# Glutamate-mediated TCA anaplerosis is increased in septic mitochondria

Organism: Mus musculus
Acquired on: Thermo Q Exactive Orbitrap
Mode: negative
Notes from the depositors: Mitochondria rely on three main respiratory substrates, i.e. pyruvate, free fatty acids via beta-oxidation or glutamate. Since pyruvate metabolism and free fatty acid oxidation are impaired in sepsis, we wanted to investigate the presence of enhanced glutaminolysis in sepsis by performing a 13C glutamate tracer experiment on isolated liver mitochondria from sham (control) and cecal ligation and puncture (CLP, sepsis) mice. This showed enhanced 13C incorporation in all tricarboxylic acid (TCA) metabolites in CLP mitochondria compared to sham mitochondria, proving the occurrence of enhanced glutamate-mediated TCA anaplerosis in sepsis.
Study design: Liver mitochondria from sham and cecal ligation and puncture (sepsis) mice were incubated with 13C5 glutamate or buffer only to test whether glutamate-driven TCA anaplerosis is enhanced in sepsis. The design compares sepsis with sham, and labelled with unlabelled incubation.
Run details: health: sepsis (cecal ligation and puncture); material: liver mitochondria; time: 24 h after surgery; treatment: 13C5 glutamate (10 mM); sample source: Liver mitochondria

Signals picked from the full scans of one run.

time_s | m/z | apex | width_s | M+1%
1946 | 995.603 | 6.3e5 | 21 | -
1947 | 387.276 | 1.4e6 | 6 | 27
1948 | 505.315 | 1.2e6 | 36 | 20
1948 | 487.414 | 3.5e5 | 9 | 31
1948 | 489.279 | 2.2e5 | 7 | -
1949 | 594.343 | 2.5e5 | 31 | -
1949 | 500.299 | 2.1e5 | 17 | -
1950 | 299.260 | 9.3e5 | 10 | 23
1950 | 564.333 | 1.1e6 | 36 | -
1951 | 253.225 | 4.4e5 | 4 | -
1951 | 411.277 | 2.7e5 | 12 | -
1952 | 554.304 | 3.1e5 | 45 | -
1952 | 481.334 | 3.1e5 | 7 | 40
1952 | 820.547 | 4.8e5 | 10 | 50
1952 | 797.551 | 2.1e5 | 11 | -
1953 | 772.549 | 1.5e6 | 10 | 49
1953 | 507.444 | 1.3e6 | 9 | 37
1953 | 699.579 | 9.7e5 | 12 | -
1954 | 599.509 | 5.3e5 | 12 | -
1954 | 469.403 | 2.3e5 | 7 | -
1955 | 796.548 | 4.3e5 | 11 | -
1955 | 367.359 | 2.4e5 | 29 | -
1956 | 585.494 | 7.1e5 | 12 | 36
1956 | 700.582 | 5.0e5 | 12 | -
1957 | 335.221 | 1.6e6 | 12 | 22
1957 | 253.226 | 7.7e5 | 6 | -
1957 | 253.229 | 3.0e5 | 7 | -
1957 | 600.513 | 2.4e5 | 12 | -
1957 | 413.376 | 2.3e5 | 12 | -
1957 | 529.426 | 2.0e5 | 9 | -
1958 | 581.322 | 2.1e5 | 32 | -
1958 | 651.605 | 2.4e5 | 5 | 55
1959 | 578.324 | 3.6e5 | 17 | -
1960 | 457.403 | 1.0e6 | 9 | 33
1960 | 845.586 | 2.3e5 | 26 | -
1960 | 443.387 | 2.0e5 | 9 | -
1961 | 530.468 | 2.3e5 | 21 | -
1961 | 241.218 | 3.5e6 | 10 | -
1961 | 862.594 | 4.0e5 | 78 | -
1963 | 844.583 | 3.8e5 | 39 | -
1963 | 800.579 | 2.9e5 | 54 | -
1963 | 863.596 | 2.2e5 | 47 | -
1964 | 242.222 | 5.6e5 | 9 | -
1964 | 660.350 | 7.7e5 | 49 | 36
1964 | 355.298 | 6.2e5 | 11 | 23
1965 | 295.265 | 6.3e5 | 15 | 23
1965 | 529.465 | 5.6e5 | 25 | -
1965 | 600.534 | 3.7e5 | 14 | 37
1965 | 605.466 | 2.7e5 | 19 | 35
1965 | 506.381 | 1.3e6 | 51 | -
1967 | 345.284 | 1.8e6 | 14 | 18
1967 | 463.330 | 4.6e5 | 148 | -
1967 | 331.268 | 1.3e6 | 14 | 19
1968 | 327.234 | 2.4e6 | 2 | -
1968 | 507.382 | 2.2e5 | 29 | -
1968 | 505.377 | 4.9e6 | 121 | -
1968 | 445.356 | 1.4e6 | 20 | 26
1968 | 697.439 | 2.3e5 | 29 | 59
1968 | 473.402 | 2.0e5 | 14 | 39
1969 | 402.314 | 1.4e6 | 6 | 26
1969 | 462.335 | 4.8e5 | 6 | 26
1970 | 369.277 | 6.6e5 | 5 | 22
1971 | 110.976 | 1.7e6 | 21 | -
1971 | 730.553 | 2.5e5 | 6 | 48
1972 | 327.208 | 2.2e5 | 6 | -
1973 | 395.222 | 3.3e5 | 9 | 28
1973 | 724.518 | 2.6e5 | 91 | -
1973 | 604.463 | 2.0e5 | 12 | -
1973 | 846.563 | 4.5e6 | 7 | 54
1973 | 283.244 | 3.5e6 | 4 | 23
1973 | 773.593 | 1.6e6 | 10 | 58
1973 | 72.833 | 1.0e6 | 6 | -
1973 | 894.561 | 8.3e5 | 7 | 55
1973 | 870.562 | 6.5e5 | 7 | 60
1973 | 72.945 | 4.5e5 | 6 | -
1973 | 229.197 | 2.7e5 | 6 | -
1974 | 409.237 | 4.7e6 | 10 | 25
1974 | 677.456 | 2.2e6 | 7 | 49
1974 | 659.508 | 1.9e6 | 10 | 43
1974 | 363.211 | 1.0e6 | 6 | 27
1974 | 81.810 | 6.9e5 | 7 | -
1974 | 328.227 | 6.7e5 | 6 | -
1974 | 72.832 | 6.3e5 | 5 | -
1974 | 325.276 | 3.8e5 | 8 | 21
1974 | 1029.791 | 2.7e5 | 9 | -
1974 | 487.344 | 2.7e5 | 10 | 42
1974 | 72.944 | 2.6e5 | 5 | -
1974 | 894.152 | 2.0e5 | 67 | -
1974 | 255.213 | 2.0e5 | 6 | -
1975 | 673.524 | 1.3e6 | 11 | 41
1975 | 491.241 | 3.7e5 | 10 | 26
1976 | 327.248 | 7.6e5 | 9 | -
1976 | 412.212 | 3.5e5 | 11 | 22
1976 | 656.500 | 2.0e5 | 5 | -
1976 | 327.244 | 1.7e6 | 5 | 24
1976 | 327.252 | 2.9e5 | 9 | -
1977 | 387.276 | 1.3e6 | 9 | 26
1977 | 213.075 | 2.0e5 | 11 | -
1978 | 526.461 | 2.1e5 | 10 | -
1979 | 487.414 | 4.8e5 | 12 | 29
1980 | 283.239 | 2.0e5 | 9 | -
1981 | 323.221 | 4.0e5 | 8 | 18
1982 | 527.299 | 6.6e5 | 43 | 22
1982 | 446.359 | 2.9e5 | 10 | -
1982 | 507.373 | 2.7e5 | 18 | -
1984 | 526.296 | 2.3e6 | 43 | -
1984 | 331.268 | 1.2e6 | 9 | -
1984 | 297.281 | 7.1e5 | 12 | -
1984 | 529.465 | 4.7e5 | 12 | 40
1984 | 346.287 | 3.2e5 | 9 | -
1984 | 865.576 | 2.0e5 | 60 | -
1985 | 457.403 | 6.1e5 | 7 | -
1986 | 312.300 | 2.4e5 | 22 | -
1986 | 415.251 | 4.6e5 | 6 | 28
1986 | 469.403 | 2.4e5 | 6 | -
1987 | 309.223 | 7.1e5 | 6 | -
1987 | 437.248 | 6.6e5 | 7 | 29
1987 | 631.475 | 3.9e5 | 5 | 46
1987 | 413.376 | 2.7e5 | 10 | -
1987 | 447.277 | 2.5e5 | 6 | -
1988 | 705.510 | 3.4e6 | 6 | 51
1988 | 750.597 | 1.0e6 | 9 | -
1988 | 306.244 | 3.7e5 | 3 | -
1988 | 893.152 | 2.6e5 | 39 | -
1988 | 767.542 | 2.5e5 | 87 | -
1988 | 863.562 | 2.3e5 | 40 | -
1988 | 388.212 | 4.3e5 | 7 | 21
1988 | 870.562 | 3.9e5 | 8 | 58
1988 | 953.117 | 2.0e5 | 71 | 67
1989 | 822.563 | 2.8e6 | 9 | 52
1989 | 629.456 | 1.8e6 | 7 | 48
1989 | 357.281 | 2.4e5 | 20 | -
1989 | 439.245 | 2.2e5 | 7 | -
1989 | 1005.793 | 2.1e5 | 10 | 74
1990 | 749.593 | 1.9e6 | 9 | -
1990 | 635.509 | 1.7e6 | 9 | 38
1990 | 311.297 | 1.2e6 | 27 | -
1990 | 649.524 | 1.1e6 | 10 | 50
1990 | 304.228 | 7.4e5 | 6 | -
1990 | 259.244 | 7.2e5 | 7 | 20
1990 | 75.810 | 7.1e5 | 7 | -
1990 | 301.218 | 5.3e5 | 7 | 25
1990 | 339.211 | 5.3e5 | 6 | -
1990 | 413.248 | 4.5e5 | 10 | -
1990 | 371.222 | 3.7e5 | 7 | -
1990 | 396.220 | 3.3e5 | 10 | -
1990 | 751.600 | 2.6e5 | 10 | -
1990 | 304.226 | 2.5e5 | 9 | -
1990 | 168.990 | 2.4e5 | 6 | -
1990 | 681.511 | 2.8e6 | 9 | 43
1990 | 467.241 | 4.0e5 | 7 | 26
1990 | 396.350 | 2.1e5 | 13 | -
1990 | 423.277 | 2.1e5 | 5 | -
1990 | 213.075 | 2.0e5 | 8 | -
1991 | 437.293 | 5.0e6 | 6 | 28
1991 | 285.223 | 6.5e5 | 6 | 30
1991 | 653.407 | 6.0e5 | 13 | 43
1991 | 766.539 | 4.5e5 | 101 | -
1991 | 707.547 | 2.3e5 | 9 | 56
1991 | 401.232 | 2.2e5 | 9 | -
1991 | 73.059 | 5.6e5 | 5 | -
1991 | 304.248 | 3.6e5 | 5 | -
1991 | 357.206 | 2.7e5 | 7 | -
1991 | 73.059 | 2.6e5 | 5 | -
1991 | 73.171 | 2.0e5 | 5 | -
1992 | 389.248 | 2.6e6 | 10 | 22
1992 | 628.364 | 8.9e5 | 52 | -
1992 | 441.324 | 2.8e5 | 5 | -
1992 | 399.277 | 1.1e6 | 6 | 23
1992 | 790.559 | 2.9e5 | 64 | -
1992 | 815.561 | 2.6e5 | 7 | -
1993 | 303.244 | 1.3e6 | 5 | -
1994 | 503.299 | 7.3e5 | 30 | 26
1994 | 280.249 | 3.4e5 | 10 | -
1994 | 351.234 | 2.4e5 | 13 | -
1995 | 110.976 | 2.9e6 | 24 | -
1995 | 605.457 | 1.4e6 | 6 | 40
1995 | 72.717 | 2.6e5 | 6 | -
1995 | 306.244 | 2.0e5 | 3 | -
1995 | 583.475 | 4.2e6 | 6 | 42
1995 | 70.393 | 4.7e5 | 8 | -
1995 | 439.323 | 3.2e5 | 12 | 29
1995 | 746.512 | 2.2e5 | 66 | 67
1995 | 403.266 | 2.0e5 | 12 | -
1996 | 438.361 | 2.7e5 | 12 | -
1996 | 698.513 | 2.2e5 | 45 | -
1996 | 280.229 | 9.5e5 | 3 | -
1996 | 282.244 | 5.6e5 | 9 | -
1996 | 764.523 | 4.4e5 | 87 | 58
1996 | 740.523 | 3.4e5 | 50 | -
1996 | 720.497 | 2.7e5 | 92 | -
1997 | 846.563 | 7.5e5 | 11 | -
1997 | 694.482 | 4.2e5 | 93 | -
1997 | 848.579 | 3.5e5 | 10 | 57
1998 | 798.564 | 4.5e6 | 10 | 54
1998 | 611.509 | 2.9e6 | 11 | 44
1998 | 159.103 | 2.8e6 | 2 | -
1998 | 722.513 | 2.3e6 | 206 | 45
1998 | 982.796 | 4.2e5 | 9 | -
1998 | 683.548 | 3.7e5 | 11 | -
1998 | 337.192 | 2.5e5 | 6 | -
1998 | 70.392 | 2.3e5 | 8 | -
1998 | 297.244 | 2.2e5 | 9 | -
1998 | 280.599 | 2.1e5 | 8 | -
1998 | 277.879 | 2.1e5 | 7 | -
1998 | 110.976 | 3.6e6 | 6 | -
1998 | 725.594 | 3.0e6 | 11 | 52
1998 | 625.524 | 1.8e6 | 12 | 44
1998 | 315.210 | 5.4e5 | 4 | -
1998 | 95.953 | 3.6e5 | 8 | -
1999 | 280.229 | 1.3e6 | 5 | -
1999 | 825.583 | 5.7e5 | 37 | 32
1999 | 364.211 | 4.8e5 | 12 | 28
1999 | 130.944 | 2.4e5 | 16 | -
1999 | 70.061 | 2.1e5 | 9 | -
1999 | 917.652 | 2.1e5 | 11 | -
1999 | 655.422 | 2.5e6 | 7 | 48
1999 | 1036.786 | 5.5e5 | 9 | 71
1999 | 1038.801 | 4.4e5 | 8 | 64
1999 | 295.229 | 4.2e5 | 6 | -
1999 | 847.566 | 3.9e5 | 10 | -
1999 | 562.484 | 3.6e5 | 7 | -
1999 | 748.528 | 3.6e5 | 48 | -
1999 | 481.332 | 2.8e5 | 9 | -
1999 | 535.475 | 2.2e5 | 13 | -
2000 | 935.656 | 7.2e5 | 6 | 68
2000 | 981.793 | 5.5e5 | 10 | -
2000 | 774.564 | 2.8e5 | 9 | -
2000 | 433.358 | 2.1e5 | 13 | -
2000 | 112.972 | 2.0e5 | 6 | -
2000 | 159.103 | 3.7e6 | 4 | -
2000 | 103.040 | 1.5e6 | 54 | -
2000 | 282.241 | 4.2e5 | 9 | -
2001 | 502.296 | 2.5e6 | 32 | -
2001 | 742.539 | 3.2e5 | 95 | -
2001 | 333.206 | 2.8e5 | 17 | -
2002 | 657.429 | 2.7e5 | 7 | -
2002 | 860.534 | 2.1e5 | 30 | -
2002 | 87.045 | 3.7e6 | 63 | -
2002 | 677.621 | 9.4e5 | 8 | 58
2002 | 663.459 | 2.7e5 | 9 | 35
2003 | 347.221 | 4.3e5 | 13 | 20
2003 | 629.367 | 3.4e5 | 47 | -
2003 | 363.243 | 2.3e5 | 13 | -
2003 | 279.228 | 2.7e6 | 3 | -
2003 | 110.976 | 2.4e6 | 45 | -
2003 | 824.579 | 1.1e6 | 41 | -
2003 | 563.506 | 2.5e5 | 8 | -
2003 | 803.569 | 2.1e5 | 12 | -
2004 | 915.526 | 2.5e6 | 6 | 64
2004 | 868.605 | 4.9e5 | 176 | -
2004 | 698.287 | 4.0e5 | 9 | -
2005 | 443.241 | 5.8e5 | 14 | -
2005 | 884.534 | 4.7e5 | 32 | -
2006 | 457.403 | 1.4e6 | 20 | -
2006 | 526.461 | 3.7e5 | 12 | 36
2006 | 671.268 | 2.7e5 | 7 | -
2006 | 681.297 | 2.6e5 | 8 | 34
2006 | 397.382 | 2.1e5 | 9 | -
2006 | 635.538 | 2.0e5 | 5 | 47
2007 | 77.260 | 2.9e5 | 8 | -
2008 | 355.298 | 2.2e6 | 9 | 23
2008 | 681.511 | 6.1e5 | 6 | 43
2008 | 711.307 | 2.3e5 | 10 | 43
2008 | 596.575 | 8.4e5 | 20 | -
2008 | 365.344 | 5.9e5 | 35 | -
2008 | 443.387 | 5.1e5 | 14 | 29
2008 | 458.406 | 4.2e5 | 21 | 19
2008 | 660.351 | 3.5e5 | 47 | -
2008 | 859.531 | 3.2e5 | 33 | -
2008 | 697.439 | 2.7e5 | 25 | -
2008 | 405.270 | 2.5e5 | 6 | -
2009 | 299.271 | 2.5e5 | 13 | -
2010 | 461.293 | 4.5e6 | 8 | 26
2010 | 309.223 | 5.9e5 | 6 | 23
2010 | 415.251 | 3.9e5 | 7 | 27
2011 | 437.248 | 3.5e5 | 8 | -
2011 | 214.072 | 9.2e5 | 375 | -
2012 | 345.284 | 2.1e6 | 30 | 19
2012 | 506.381 | 1.3e6 | 33 | -
2013 | 267.234 | 3.6e6 | 3 | -
2013 | 604.364 | 3.1e6 | 34 | -
2013 | 597.579 | 3.7e5 | 20 | -
2013 | 332.272 | 3.0e5 | 8 | -
2013 | 215.185 | 2.3e5 | 42 | -
2013 | 883.530 | 8.6e5 | 32 | -
2014 | 405.306 | 3.4e6 | 39 | 23
2014 | 554.348 | 1.2e6 | 40 | 29
2014 | 336.328 | 2.4e5 | 15 | -
2014 | 606.370 | 2.2e5 | 28 | -
2014 | 159.103 | 4.3e6 | 43 | -
2014 | 507.374 | 2.9e5 | 30 | -
2014 | 530.468 | 2.1e5 | 38 | -
2015 | 445.356 | 1.5e6 | 27 | 23
2015 | 112.052 | 3.6e5 | 49 | -
2015 | 800.580 | 2.4e5 | 34 | -
2015 | 285.223 | 2.1e5 | 7 | 28
2015 | 437.293 | 1.5e6 | 8 | 28
2015 | 605.367 | 1.0e6 | 34 | -
2015 | 605.466 | 2.3e5 | 29 | 38
2015 | 528.477 | 2.3e5 | 22 | -
2015 | 507.383 | 2.1e5 | 31 | -
2016 | 745.502 | 2.6e5 | 30 | -
2017 | 339.234 | 2.5e5 | 9 | -
2017 | 349.237 | 3.2e5 | 13 | -
2018 | 393.287 | 2.3e5 | 34 | -
2020 | 529.465 | 5.5e5 | 37 | -
2020 | 455.424 | 4.5e5 | 9 | 29
2020 | 298.276 | 3.3e5 | 9 | 22
2020 | 405.224 | 2.6e5 | 9 | 29
2020 | 358.297 | 2.5e5 | 8 | 29
2021 | 331.268 | 1.9e6 | 32 | -
2021 | 158.119 | 7.3e5 | 36 | -
2021 | 346.288 | 3.8e5 | 16 | -
2021 | 389.248 | 3.5e5 | 9 | -
2022 | 332.272 | 3.3e5 | 24 | -
2026 | 479.299 | 3.1e5 | 25 | -
2027 | 213.079 | 2.1e6 | 70 | -
2028 | 123.012 | 2.3e5 | 33 | -
2028 | 214.182 | 1.6e6 | 46 | -
2028 | 480.311 | 1.5e6 | 38 | 25
2028 | 491.361 | 2.2e5 | 34 | -
2029 | 218.141 | 2.6e5 | 47 | -
2030 | 478.296 | 1.1e6 | 29 | -
2032 | 279.234 | 4.8e6 | 7 | -
2032 | 108.996 | 2.0e5 | 28 | -
2035 | 463.308 | 1.3e6 | 11 | 28
2036 | 459.329 | 2.7e5 | 19 | -
2038 | 301.218 | 3.6e5 | 15 | -
2040 | 580.364 | 3.1e6 | 22 | 32
2040 | 506.327 | 2.0e5 | 23 | 33
2040 | 204.971 | 2.0e5 | 13 | -
2041 | 337.237 | 4.0e5 | 30 | 21
2041 | 452.280 | 1.9e6 | 20 | 21
2042 | 289.026 | 2.1e5 | 17 | -
2042 | 534.283 | 2.4e5 | 20 | 25
2043 | 329.250 | 3.5e6 | 13 | 23
2043 | 113.022 | 1.7e6 | 33 | -
2043 | 241.107 | 1.1e6 | 33 | -
2043 | 99.007 | 4.0e5 | 30 | -
2043 | 366.272 | 3.5e5 | 13 | -
2044 | 181.010 | 8.1e5 | 24 | -
2044 | 246.982 | 4.7e5 | 20 | -
2044 | 200.946 | 4.0e5 | 21 | -
2044 | 526.461 | 3.6e5 | 14 | -
2044 | 493.257 | 2.3e5 | 15 | -
2045 | 275.011 | 2.9e5 | 19 | -
2045 | 296.185 | 2.1e5 | 29 | -
2046 | 141.014 | 2.7e5 | 6 | -
2046 | 662.366 | 2.6e5 | 27 | 38
2046 | 365.269 | 1.6e6 | 16 | -
2046 | 169.049 | 1.3e6 | 33 | -
2046 | 317.022 | 9.6e5 | 18 | 9
2046 | 282.949 | 4.2e5 | 19 | -
2046 | 342.998 | 2.9e5 | 14 | -
2046 | 425.002 | 2.3e5 | 14 | -
2046 | 227.091 | 2.0e5 | 23 | -
2047 | 303.006 | 1.1e6 | 17 | 7
2047 | 357.014 | 2.4e5 | 15 | -
2047 | 370.994 | 2.0e5 | 14 | -
2048 | 447.272 | 6.1e5 | 16 | -
2048 | 411.253 | 6.0e5 | 13 | -
2048 | 185.044 | 5.9e5 | 26 | -
2048 | 399.025 | 4.7e5 | 16 | -
2048 | 235.018 | 3.7e5 | 20 | -
2048 | 328.986 | 2.7e5 | 17 | -
2048 | 443.015 | 2.3e5 | 16 | -
2048 | 364.953 | 2.2e5 | 19 | -
2048 | 248.998 | 2.2e5 | 16 | -
2049 | 96.960 | 1.3e6 | 51 | -
2049 | 385.009 | 1.3e6 | 16 | 12
2049 | 277.029 | 8.0e5 | 23 | -
2049 | 331.001 | 5.3e5 | 19 | -
2049 | 116.973 | 4.6e5 | 50 | -
2049 | 373.048 | 4.0e5 | 19 | -
2049 | 251.052 | 3.3e5 | 34 | -
2049 | 529.276 | 2.5e5 | 16 | -
2050 | 263.013 | 1.9e6 | 24 | 9
2050 | 359.032 | 7.3e5 | 23 | -
2050 | 157.012 | 2.8e5 | 14 | -
2050 | 323.110 | 2.1e5 | 30 | -
2050 | 481.029 | 2.0e5 | 14 | -
2052 | 525.019 | 3.6e5 | 15 | 18
2052 | 441.036 | 4.8e5 | 20 | -
2052 | 551.012 | 4.5e5 | 16 | 15
2052 | 455.052 | 3.5e5 | 17 | -
2052 | 410.989 | 2.3e5 | 34 | -
2053 | 549.016 | 2.7e5 | 16 | -
2053 | 583.024 | 2.5e5 | 17 | -
2053 | 143.992 | 4.5e5 | 20 | -
2053 | 607.022 | 2.4e5 | 16 | -
2054 | 427.020 | 4.6e6 | 26 | 11
2054 | 467.013 | 6.8e5 | 15 | -
2054 | 333.055 | 6.7e5 | 28 | -
2054 | 469.009 | 6.2e5 | 16 | -
2054 | 413.005 | 5.8e5 | 18 | -
2054 | 485.026 | 4.9e5 | 26 | 13
2054 | 495.008 | 3.6e5 | 29 | -
2054 | 665.026 | 2.8e5 | 17 | 28
2054 | 633.015 | 2.6e5 | 20 | -
